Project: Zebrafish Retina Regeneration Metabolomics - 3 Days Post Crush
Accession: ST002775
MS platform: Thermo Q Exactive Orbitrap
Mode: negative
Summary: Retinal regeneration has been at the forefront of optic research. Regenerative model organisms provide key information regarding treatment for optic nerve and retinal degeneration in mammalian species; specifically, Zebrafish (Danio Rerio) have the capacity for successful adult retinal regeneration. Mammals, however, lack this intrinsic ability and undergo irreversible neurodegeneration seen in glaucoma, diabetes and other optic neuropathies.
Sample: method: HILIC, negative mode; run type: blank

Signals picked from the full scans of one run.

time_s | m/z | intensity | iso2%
112 | 164.839 | 7.6e4 | -
112 | 144.959 | 4.0e4 | -
112 | 113.988 | 3.4e4 | -
112 | 134.035 | 3.4e4 | -
112 | 199.963 | 2.8e4 | -
112 | 429.052 | 2.8e4 | -
112 | 375.180 | 2.7e4 | -
113 | 161.943 | 8.3e4 | -
113 | 137.986 | 4.1e4 | -
113 | 121.040 | 4.1e4 | -
113 | 160.954 | 3.8e4 | -
113 | 168.890 | 3.8e4 | -
113 | 124.007 | 3.3e4 | -
113 | 260.863 | 2.9e4 | -
114 | 154.998 | 3.7e4 | -
114 | 215.129 | 3.4e4 | -
115 | 87.712 | 2.8e4 | -
116 | 163.039 | 4.1e4 | -
116 | 176.127 | 3.2e4 | -
117 | 264.161 | 4.0e4 | -
117 | 198.905 | 3.5e4 | -
117 | 293.892 | 3.4e4 | -
117 | 235.122 | 3.1e4 | -
118 | 190.973 | 3.5e4 | -
119 | 108.901 | 4.1e4 | -
119 | 88.003 | 3.1e4 | -
119 | 113.035 | 3.1e4 | -
120 | 116.940 | 6.2e4 | -
120 | 98.954 | 3.3e4 | -
120 | 199.926 | 3.0e4 | -
121 | 116.933 | 4.2e4 | -
121 | 149.060 | 3.4e4 | -
122 | 117.932 | 8.2e4 | -
122 | 116.920 | 7.7e4 | -
122 | 121.040 | 4.1e4 | -
123 | 141.020 | 7.1e4 | -
123 | 141.055 | 4.9e4 | -
123 | 148.095 | 3.8e4 | -
123 | 255.823 | 3.7e4 | -
123 | 168.890 | 3.6e4 | -
123 | 288.003 | 3.2e4 | -
123 | 148.023 | 3.1e4 | -
124 | 352.214 | 1.4e5 | -
124 | 379.253 | 1.1e5 | -
124 | 226.109 | 4.6e4 | -
124 | 187.061 | 4.1e4 | -
124 | 144.959 | 3.8e4 | -
124 | 90.027 | 3.5e4 | -
124 | 337.237 | 3.5e4 | -
124 | 175.087 | 3.4e4 | -
124 | 124.003 | 3.4e4 | -
124 | 350.851 | 3.4e4 | -
124 | 205.135 | 3.3e4 | -
124 | 215.093 | 2.8e4 | -
125 | 122.975 | 8.6e4 | -
125 | 135.018 | 4.0e4 | -
125 | 374.896 | 3.8e4 | -
125 | 394.282 | 3.7e4 | -
125 | 220.147 | 3.5e4 | -
125 | 375.180 | 3.1e4 | -
126 | 351.222 | 1.6e5 | -
126 | 147.029 | 1.3e5 | -
126 | 330.167 | 3.4e4 | -
127 | 158.959 | 5.3e4 | -
127 | 131.956 | 3.6e4 | -
127 | 110.024 | 3.6e4 | -
128 | 131.989 | 4.8e4 | -
128 | 115.020 | 3.6e4 | -
129 | 172.892 | 4.7e4 | -
129 | 163.911 | 3.6e4 | -
129 | 215.129 | 3.5e4 | -
129 | 101.923 | 3.5e4 | -
130 | 389.292 | 1.2e5 | -
130 | 202.906 | 7.8e4 | -
130 | 176.127 | 3.2e4 | -
131 | 243.010 | 6.0e4 | -
131 | 146.053 | 4.9e4 | -
131 | 134.917 | 3.6e4 | -
131 | 272.933 | 3.5e4 | -
131 | 186.158 | 3.3e4 | -
133 | 190.973 | 3.3e4 | -
134 | 121.040 | 9.6e4 | -
134 | 195.087 | 8.2e4 | -
134 | 429.052 | 3.6e4 | -
134 | 125.024 | 3.4e4 | -
134 | 110.984 | 3.3e4 | -
134 | 207.114 | 3.0e4 | -
134 | 238.836 | 2.9e4 | -
134 | 258.845 | 2.7e4 | -
136 | 164.839 | 6.5e4 | -
136 | 97.971 | 4.0e4 | -
136 | 217.992 | 3.9e4 | -
136 | 162.019 | 3.1e4 | -
137 | 119.985 | 6.8e4 | -
138 | 339.201 | 5.6e4 | -
138 | 158.956 | 4.8e4 | -
138 | 148.023 | 3.8e4 | -
138 | 163.040 | 3.6e4 | -
139 | 71.013 | 1.3e5 | -
139 | 378.193 | 7.6e4 | -
139 | 221.122 | 4.8e4 | -
139 | 176.083 | 4.2e4 | -
139 | 194.111 | 3.9e4 | -
140 | 202.906 | 7.7e4 | -
140 | 179.902 | 5.3e4 | -
140 | 496.974 | 4.6e4 | -
140 | 372.973 | 4.1e4 | -
140 | 206.155 | 3.7e4 | -
140 | 337.237 | 3.5e4 | -
140 | 87.019 | 2.9e4 | -
141 | 90.009 | 5.8e4 | -
141 | 183.102 | 4.5e4 | -
141 | 175.001 | 4.1e4 | -
142 | 175.087 | 4.1e4 | -
142 | 119.975 | 3.6e4 | -
142 | 170.090 | 3.3e4 | -
143 | 80.011 | 4.0e4 | -
143 | 116.936 | 3.7e4 | -
143 | 88.003 | 3.2e4 | -
144 | 158.943 | 1.3e5 | -
144 | 110.984 | 3.5e4 | -
145 | 199.912 | 5.2e4 | -
145 | 141.936 | 4.3e4 | -
145 | 136.040 | 4.1e4 | -
145 | 149.060 | 4.0e4 | -
145 | 216.881 | 3.5e4 | -
145 | 129.030 | 3.4e4 | -
145 | 163.949 | 3.3e4 | -
146 | 141.020 | 6.7e4 | -
146 | 207.946 | 3.4e4 | -
147 | 121.040 | 1.5e5 | -
147 | 147.029 | 1.1e5 | -
147 | 202.906 | 7.4e4 | -
147 | 463.013 | 6.3e4 | -
147 | 201.113 | 5.2e4 | -
147 | 159.935 | 4.7e4 | -
147 | 218.895 | 4.7e4 | -
147 | 158.918 | 4.6e4 | -
147 | 208.825 | 4.0e4 | -
147 | 215.129 | 4.0e4 | -
147 | 411.113 | 3.6e4 | -
147 | 290.884 | 3.1e4 | -
148 | 372.973 | 3.4e4 | -
148 | 265.938 | 2.8e4 | -
149 | 203.905 | 3.7e4 | -
150 | 341.825 | 4.1e4 | -
150 | 87.019 | 3.8e4 | -
150 | 162.019 | 3.7e4 | -
150 | 113.925 | 3.4e4 | -
150 | 239.068 | 3.3e4 | -
150 | 135.056 | 3.0e4 | -
151 | 121.040 | 1.8e5 | -
151 | 94.004 | 7.4e4 | -
151 | 69.008 | 4.1e4 | -
151 | 215.877 | 4.0e4 | -
151 | 143.964 | 3.9e4 | -
151 | 215.093 | 3.6e4 | -
152 | 179.997 | 5.9e4 | -
152 | 216.979 | 3.0e4 | -
152 | 80.011 | 2.8e4 | -
153 | 158.956 | 4.5e4 | -
155 | 152.043 | 3.7e4 | -
155 | 163.912 | 3.6e4 | -
156 | 118.058 | 3.9e4 | -
158 | 121.040 | 2.0e5 | -
158 | 176.083 | 3.8e4 | -
160 | 207.114 | 3.8e4 | -
160 | 289.898 | 3.8e4 | -
160 | 191.092 | 3.4e4 | -
160 | 390.296 | 3.1e4 | -
161 | 157.061 | 4.1e4 | -
161 | 144.959 | 3.7e4 | -
162 | 158.943 | 2.1e5 | -
162 | 199.928 | 3.5e4 | -
163 | 374.895 | 3.8e4 | -
163 | 163.040 | 3.4e4 | -
164 | 93.008 | 5.4e4 | -
164 | 297.244 | 4.1e4 | -
165 | 121.040 | 2.2e5 | -
165 | 120.056 | 6.0e4 | -
165 | 393.102 | 5.9e4 | -
165 | 530.468 | 4.3e4 | -
165 | 170.090 | 3.4e4 | -
165 | 242.870 | 3.3e4 | -
165 | 150.067 | 3.1e4 | -
166 | 202.906 | 5.9e4 | -
166 | 228.205 | 3.6e4 | -
166 | 207.946 | 2.8e4 | -
167 | 167.065 | 3.0e4 | -
168 | 158.942 | 2.0e5 | -
168 | 116.920 | 6.6e4 | -
168 | 350.851 | 3.8e4 | -
168 | 130.058 | 3.5e4 | -
169 | 175.934 | 1.1e5 | -
169 | 178.062 | 9.3e4 | -
169 | 186.158 | 4.2e4 | -
169 | 130.095 | 3.5e4 | -
169 | 473.284 | 3.4e4 | -
169 | 87.711 | 2.9e4 | -
170 | 338.762 | 1.1e5 | -
